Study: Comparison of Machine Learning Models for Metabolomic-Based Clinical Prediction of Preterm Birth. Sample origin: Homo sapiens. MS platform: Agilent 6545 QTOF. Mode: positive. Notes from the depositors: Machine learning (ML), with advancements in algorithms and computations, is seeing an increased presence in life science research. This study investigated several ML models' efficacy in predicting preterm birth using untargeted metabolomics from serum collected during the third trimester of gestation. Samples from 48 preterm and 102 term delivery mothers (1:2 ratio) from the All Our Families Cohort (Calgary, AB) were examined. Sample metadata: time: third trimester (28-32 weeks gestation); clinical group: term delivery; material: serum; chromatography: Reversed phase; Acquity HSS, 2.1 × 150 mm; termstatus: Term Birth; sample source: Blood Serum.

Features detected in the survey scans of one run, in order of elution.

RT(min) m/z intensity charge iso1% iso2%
8.95 278.208 2.9e3 1 21 -
8.95 299.080 2.7e3 1 16 -
8.95 285.146 2.5e3 - - -
8.95 226.951 2.3e3 - - -
8.95 271.086 2.0e3 - - -
8.95 353.132 1.5e3 - - -
8.95 244.128 1.4e3 - - -
8.95 365.192 1.0e3 - - -
8.95 411.203 4.8e3 1 21 -
8.95 331.150 4.2e3 1 15 -
8.95 353.192 2.5e3 1 16 -
8.95 327.192 2.5e3 1 26 -
8.95 238.110 1.9e3 - - -
8.95 197.084 1.8e3 - - -
8.95 90.976 1.8e3 - - -
8.95 297.109 1.6e3 - - -
8.95 140.068 1.5e3 - - -
8.95 203.102 1.2e3 - - -
8.95 622.889 1.2e3 - - -
8.95 243.090 9.4e2 - - -
8.96 241.176 6.4e3 1 15 -
8.96 519.252 1.5e3 1 30 -
8.96 447.195 3.3e3 1 19 -
8.96 341.132 9.1e2 - - -
8.96 357.202 8.8e2 - - -
8.97 235.166 4.0e3 1 12 -
8.97 420.257 3.3e3 1 24 -
8.97 319.150 1.9e3 1 17 -
8.97 520.822 1.4e3 - - -
8.97 492.313 1.0e3 1 30 -
8.97 361.161 9.3e2 - - -
8.97 622.388 2.0e3 1 32 -
8.98 209.190 3.5e3 1 14 -
8.98 275.162 9.8e2 - - -
8.98 518.326 1.6e3 - - -
8.98 191.179 1.4e3 1 21 -
8.99 520.321 2.9e3 - - -
9.00 183.080 1.0e3 - - -
9.00 119.085 4.7e3 1 11 -
9.00 227.083 3.5e3 2 27 -
9.00 846.440 2.5e3 1 48 -
9.00 281.137 1.5e3 - - -
9.01 460.267 5.6e3 1 23 -
9.01 253.631 5.4e3 2 23 -
9.01 517.842 1.5e3 - - -
9.01 247.596 1.3e3 2 32 -
9.01 867.369 1.1e3 1 47 -
9.01 91.054 1.1e3 - - -
9.01 496.331 1.0e3 - - -
9.01 234.148 1.7e3 - - -
9.01 135.080 1.4e3 - - -
9.01 285.203 1.3e3 - - -
9.01 600.877 1.3e3 - - -
9.02 564.378 3.6e3 1 17 -
9.02 439.275 8.6e2 - - -
9.02 495.829 1.9e3 - - -
9.02 469.239 1.0e3 - - -
9.04 805.412 6.9e3 1 38 16
9.04 393.222 3.9e3 1 16 -
9.04 569.328 2.9e3 1 27 16
9.04 558.419 2.5e3 - - -
9.04 600.375 2.0e3 1 31 -
9.05 186.185 4.3e3 1 13 -
9.05 542.331 3.0e3 1 27 -
9.05 369.226 2.7e3 1 23 -
9.05 473.816 2.3e3 2 54 -
9.05 310.234 1.2e3 - - -
9.05 379.171 3.2e3 1 16 -
9.05 311.160 9.6e2 - - -
9.06 176.143 6.0e3 1 12 -
9.06 498.307 4.1e3 2 48 -
9.06 331.150 2.0e3 1 18 -
9.06 578.864 1.4e3 - - -
9.06 287.161 1.1e3 - - -
9.06 321.166 1.0e3 - - -
9.06 212.200 8.9e2 - - -
9.07 239.161 2.0e3 - - -
9.07 247.166 1.2e3 - - -
9.07 465.302 9.2e2 2 51 -
9.07 578.362 2.2e3 - - -
9.08 476.294 6.0e3 2 45 -
9.09 122.096 1.4e3 - - -
9.09 455.284 1.2e3 - - -
9.09 515.313 9.9e2 - - -
9.10 451.803 3.0e3 2 47 -
9.10 220.167 1.1e3 - - -
9.11 198.185 2.1e3 - - -
9.11 219.137 1.4e3 - - -
9.11 279.192 1.3e3 1 23 -
9.11 241.119 9.7e2 - - -
9.11 515.647 8.7e2 - - -
9.12 344.314 9.7e2 - - -
9.13 190.159 3.6e3 1 13 -
9.13 514.393 2.8e3 - - -
9.13 637.393 1.3e3 - - -
9.13 274.179 1.2e3 1 27 -
9.13 353.192 1.1e3 - - -
9.13 500.638 1.0e3 3 77 -
9.13 329.171 9.8e2 - - -
9.13 556.349 2.0e3 2 60 -
9.13 335.218 8.9e2 - - -
9.14 307.223 1.5e3 1 24 -
9.14 443.290 9.4e2 - - -
9.14 323.146 3.5e3 1 16 -
9.14 432.770 3.4e3 - - -
9.14 500.275 9.0e2 - - -
9.14 516.305 8.5e2 - - -
9.15 540.304 4.5e3 1 25 -
9.15 497.271 2.3e3 1 30 -
9.15 494.322 2.3e3 1 34 -
9.16 278.638 3.5e3 2 32 -
9.16 429.790 2.9e3 2 49 -
9.17 303.192 3.4e3 1 16 -
9.17 411.197 2.0e3 1 22 -
9.17 534.837 1.1e3 - - -
9.17 612.902 9.8e2 - - -
9.18 425.213 4.5e3 1 22 -
9.18 335.161 3.9e3 1 21 -
9.18 423.233 2.2e3 1 28 -
9.18 421.277 1.0e3 2 54 -
9.18 485.962 9.7e2 3 85 -
9.18 425.248 1.1e3 1 26 -
9.19 615.380 1.7e3 2 66 -
9.19 290.638 4.5e3 2 31 -
9.19 841.547 1.5e3 1 44 -
9.21 470.367 1.9e3 1 28 -
9.21 361.161 1.9e3 1 23 -
9.21 495.189 1.6e3 1 25 -
9.22 797.521 3.2e3 1 36 10
9.22 534.336 1.7e3 1 29 -
9.22 332.278 1.4e3 - - -
9.22 191.179 1.4e3 - - -
9.22 512.216 1.3e3 - - -
9.22 365.171 1.2e3 - - -
9.22 407.777 2.8e3 2 42 -
9.22 489.242 2.3e3 1 19 -
9.22 498.189 1.0e3 - - -
9.23 235.166 4.1e3 - - -
9.23 427.267 3.8e3 1 22 -
9.23 462.304 2.9e3 1 23 -
9.23 341.171 1.3e3 - - -
9.23 385.197 1.2e3 - - -
9.23 593.367 3.3e3 2 51 -
9.23 483.225 2.2e3 1 27 -
9.23 293.208 2.1e3 1 20 -
9.23 257.174 9.9e2 - - -
9.24 590.889 1.4e3 2 63 -
9.24 315.191 1.3e3 - - -
9.24 115.963 9.8e2 - - -
9.25 410.757 3.3e3 - - -
9.26 511.286 4.4e3 1 24 -
9.27 69.994 4.3e3 - - -
9.27 748.539 1.4e3 - - -
9.27 512.322 1.4e3 2 56 -
9.27 561.361 9.0e2 - - -
9.28 471.288 9.5e2 - - -
9.28 186.185 4.2e3 1 11 -
9.28 571.355 4.0e3 2 51 -
9.28 227.200 3.0e3 1 14 -
9.29 385.764 1.3e3 2 44 -
9.29 310.200 3.6e3 - - -
9.29 568.876 1.8e3 2 63 -
9.29 673.422 1.1e3 - - -
9.30 753.495 6.7e3 1 32 -
9.30 381.259 3.8e3 1 19 -
9.30 351.155 1.4e3 1 22 -
9.30 651.910 9.5e2 - - -
9.30 295.189 3.3e3 - - -
9.30 305.207 1.6e3 1 19 -
9.30 313.199 1.6e3 - - -
9.30 265.178 1.3e3 - - -
9.30 111.116 8.9e2 - - -
9.30 572.357 8.7e2 - - -
9.31 279.098 2.2e3 1 24 -
9.31 330.226 1.5e3 - - -
9.31 124.964 1.1e3 - - -
9.31 211.132 1.0e3 - - -
9.32 651.409 1.4e3 - - -
9.32 199.169 8.7e2 - - -
9.34 266.639 5.5e3 2 26 -
9.34 546.863 2.4e3 2 57 -
9.34 549.341 6.0e3 2 49 -
9.34 704.513 2.0e3 1 33 -
9.37 379.171 1.2e3 - - -
9.38 326.196 3.1e3 - - -
9.38 365.171 1.3e3 1 22 -
9.38 710.472 3.4e3 - - -
9.38 490.309 1.2e3 - - -
9.38 354.228 9.6e2 - - -
9.39 453.166 1.5e3 1 26 -
9.39 317.208 1.0e3 - - -
9.39 745.353 8.7e2 1 37 -
9.39 511.286 4.7e3 - - -
9.39 415.210 4.6e3 1 26 -
9.39 851.395 9.0e2 1 56 -
9.40 357.277 2.2e3 1 24 -
9.40 629.396 1.5e3 2 70 -
9.40 517.334 9.0e2 - - -
9.40 353.228 2.4e3 - - -
9.40 366.229 2.0e3 - - -
9.40 489.303 9.9e2 - - -
9.40 466.615 8.9e2 - - -
9.41 527.830 3.6e3 2 35 -
9.42 439.263 2.1e3 1 21 -
9.42 524.850 3.4e3 2 56 -
9.42 417.246 9.6e2 - - -
9.43 349.197 6.1e3 1 18 -
9.43 506.318 1.6e3 - - -
9.43 607.383 1.5e3 1 28 -
9.43 483.254 1.2e3 1 28 -
9.43 667.446 8.6e2 - - -
9.43 439.229 6.9e3 1 18 5
9.43 503.339 2.0e3 - - -
9.43 186.185 1.6e3 - - -
9.43 309.205 1.1e3 - - -
9.44 298.200 1.5e3 1 22 -
9.44 329.207 2.1e3 - - -
9.44 291.155 1.3e3 - - -
9.45 502.837 4.1e3 - - -
9.45 660.487 2.5e3 - - -
9.46 485.144 2.3e3 1 20 -
9.46 478.291 3.2e3 1 21 -
9.46 367.207 2.5e3 1 21 -
9.46 393.187 9.4e2 - - -
9.46 500.273 9.3e2 - - -
9.47 281.173 1.5e3 1 24 -
9.47 259.129 8.9e2 - - -
9.47 503.840 8.7e2 - - -
9.48 666.445 4.5e3 - - -
9.48 325.176 1.1e3 - - -
9.48 607.884 8.9e2 - - -
9.48 70.991 1.7e3 - - -
9.48 451.939 8.6e2 3 79 -
9.49 480.824 4.8e3 2 46 -
9.49 387.270 1.8e3 1 24 -
9.49 666.916 1.1e3 - - -
9.50 337.103 2.4e3 1 22 -
9.51 472.311 1.5e3 2 58 -
9.51 268.166 8.7e2 - - -
9.51 483.804 5.5e3 2 31 -
9.51 502.291 1.4e3 1 35 -
9.51 526.293 1.1e3 1 31 -
9.51 437.261 8.8e2 - - -
9.52 359.218 3.7e3 1 21 -
9.52 140.067 3.2e3 - - -
9.52 368.114 2.9e3 1 17 54
9.52 644.401 2.4e3 2 71 -
9.52 585.370 1.3e3 2 59 -
9.52 287.632 1.2e3 2 26 -
9.53 317.171 2.5e3 1 18 -
9.53 348.129 1.4e3 - - -
9.53 604.291 1.3e3 1 28 -
9.53 332.137 1.0e3 1 32 30
9.53 289.631 9.2e2 2 35 -
9.53 346.132 2.2e3 - - -
9.53 610.307 2.1e3 1 26 -
9.53 288.632 2.0e3 2 37 -
9.53 539.312 1.9e3 2 49 -
9.53 627.297 1.8e3 - - -
9.53 887.445 1.1e3 1 46 78
9.53 287.129 9.7e2 - - -
9.54 283.187 1.1e3 - - -
9.54 260.638 1.6e3 2 36 -
9.55 482.323 6.8e3 - - -
9.55 504.305 4.9e3 - - -
9.55 590.319 2.4e3 1 30 -
9.55 104.106 8.9e2 - - -
9.56 568.337 4.2e3 1 25 -
9.56 616.461 2.7e3 1 29 -
9.56 619.910 1.9e3 - - -
9.56 666.415 1.1e3 - - -
9.56 450.800 8.7e2 - - -
9.57 641.923 1.4e3 - - -
9.57 200.200 1.3e3 - - -
9.58 303.646 9.0e2 - - -
9.58 291.646 4.3e3 2 30 -
9.59 184.985 1.0e3 - - -
9.59 333.203 1.0e3 - - -
9.60 458.811 5.0e3 2 47 -
9.60 622.389 3.7e3 2 67 -
9.60 450.297 1.6e3 - - -
9.60 445.290 1.1e3 1 35 -
9.60 124.087 9.9e2 - - -
9.60 620.412 1.2e3 2 41 -
9.61 563.357 1.1e3 - - -
9.61 347.160 1.1e3 - - -
9.62 600.375 5.0e3 2 65 -
9.62 279.156 2.3e3 - - -
9.62 168.578 1.7e3 - - -
9.62 257.174 8.9e2 - - -
9.62 598.398 1.5e3 2 41 -
9.62 91.007 1.1e3 - - -
9.63 347.181 1.6e3 1 23 -
9.63 428.284 1.4e3 2 48 -
9.64 481.276 4.8e3 1 23 -
9.64 245.153 2.1e3 - - -
9.64 258.623 4.0e3 2 37 -
9.64 485.309 3.6e3 1 26 -
9.64 597.897 2.5e3 1 25 -
9.64 271.137 2.0e3 - - -
9.64 282.623 1.7e3 2 35 -
9.64 899.589 1.7e3 - - -
9.64 856.566 1.5e3 - - -
9.64 311.125 1.2e3 1 24 42
9.65 500.273 6.5e3 1 22 -
9.65 547.284 4.4e3 - - -
9.65 548.277 3.0e3 1 21 -
9.65 572.435 2.8e3 1 34 -
9.65 367.208 2.0e3 1 21 -
9.65 335.218 1.6e3 1 20 -
9.65 475.226 1.5e3 1 22 -
9.65 313.096 1.5e3 - - -
9.65 601.378 1.2e3 - - -
9.65 436.798 4.2e3 2 53 -
9.65 448.288 2.2e3 1 27 -
9.65 431.262 9.5e2 1 29 -
9.66 270.623 1.8e3 - - -
9.66 440.279 1.6e3 - - -
9.66 578.363 5.6e3 2 59 -
9.66 524.273 3.0e3 - - -
9.66 575.884 2.9e3 2 58 -
9.66 423.197 1.5e3 1 27 -
9.67 293.150 2.8e3 1 20 -
9.67 334.197 9.4e2 - - -
9.67 627.297 2.5e3 - - -
9.67 972.575 1.2e3 1 48 -
9.68 855.563 3.9e3 - - -
9.68 303.646 2.7e3 2 30 -
9.69 287.129 2.3e3 - - -
9.70 288.633 6.7e3 2 34 -
9.70 287.632 3.3e3 - - -
9.70 289.630 2.8e3 2 33 -
9.70 563.311 2.6e3 2 46 -
9.70 558.292 2.0e3 - - -
9.70 798.978 6.4e3 2 83 -
9.70 548.298 3.8e3 2 55 -
9.70 604.290 2.8e3 - - -
9.70 546.795 2.0e3 1 46 101
9.70 550.302 2.0e3 2 58 -
9.70 271.657 1.5e3 2 39 -
9.70 483.246 1.4e3 - - -
9.70 807.964 1.3e3 2 69 -
9.70 832.970 1.1e3 2 80 -
9.71 547.296 2.6e3 2 37 -
9.71 619.255 1.0e3 - - -
9.71 564.307 9.7e2 - - -
9.71 281.642 9.5e2 2 35 -
9.71 288.133 9.4e2 - - -
9.72 200.200 4.0e3 1 14 -
9.72 822.976 1.2e3 2 75 -
9.72 810.977 2.5e3 2 83 -
9.72 825.985 1.4e3 2 99 -
9.72 607.400 1.2e3 1 36 -
9.73 813.986 3.8e3 2 82 -
9.73 559.295 1.4e3 2 43 -
9.74 255.192 3.4e3 - - -
9.74 563.374 2.2e3 1 30 -
9.74 811.537 7.0e3 1 33 -
9.74 560.297 1.6e3 1 50 54
9.74 300.633 1.6e3 2 39 -
9.74 634.307 1.2e3 1 32 -
9.74 265.142 9.5e2 - - -
9.75 104.106 6.9e3 1 7 -
9.75 806.581 1.5e3 1 35 -
9.75 223.132 1.1e3 - - -
9.76 519.348 3.2e3 - - -
9.76 972.576 2.7e3 1 48 16
9.76 305.135 1.2e3 - - -
9.76 514.393 1.0e3 - - -
9.76 628.294 9.4e2 1 36 -
9.76 475.323 4.2e3 1 25 -
9.76 470.367 1.3e3 1 23 -
9.76 448.288 1.1e3 1 33 -
9.77 426.341 1.1e3 1 37 -
9.77 382.315 8.9e2 - - -
9.78 219.195 3.6e3 1 11 -
9.78 557.352 1.9e3 - - -
9.78 418.266 1.4e3 - - -
9.79 717.448 9.2e2 1 40 -
9.79 545.860 8.6e2 - - -
9.80 556.851 4.5e3 - - -
9.80 414.785 2.9e3 1 15 -
9.80 379.171 1.2e3 - - -
9.80 553.871 4.5e3 2 53 -
9.80 307.166 3.8e3 1 17 -
9.80 528.409 2.3e3 1 29 -
9.80 389.228 1.4e3 1 22 30
9.80 236.221 1.2e3 - - -
9.80 406.271 1.2e3 - - -
9.80 692.957 9.0e2 - - -
9.81 140.068 2.9e3 - - -
9.81 314.340 1.1e3 - - -
9.81 454.290 2.1e3 1 36 -
9.81 149.023 1.4e3 - - -
9.81 495.255 1.3e3 1 29 -
9.81 511.250 1.2e3 1 27 -
9.81 469.635 9.0e2 - - -
9.81 658.417 8.8e2 - - -
9.82 363.176 1.9e3 1 22 -
9.82 695.435 1.4e3 2 83 -
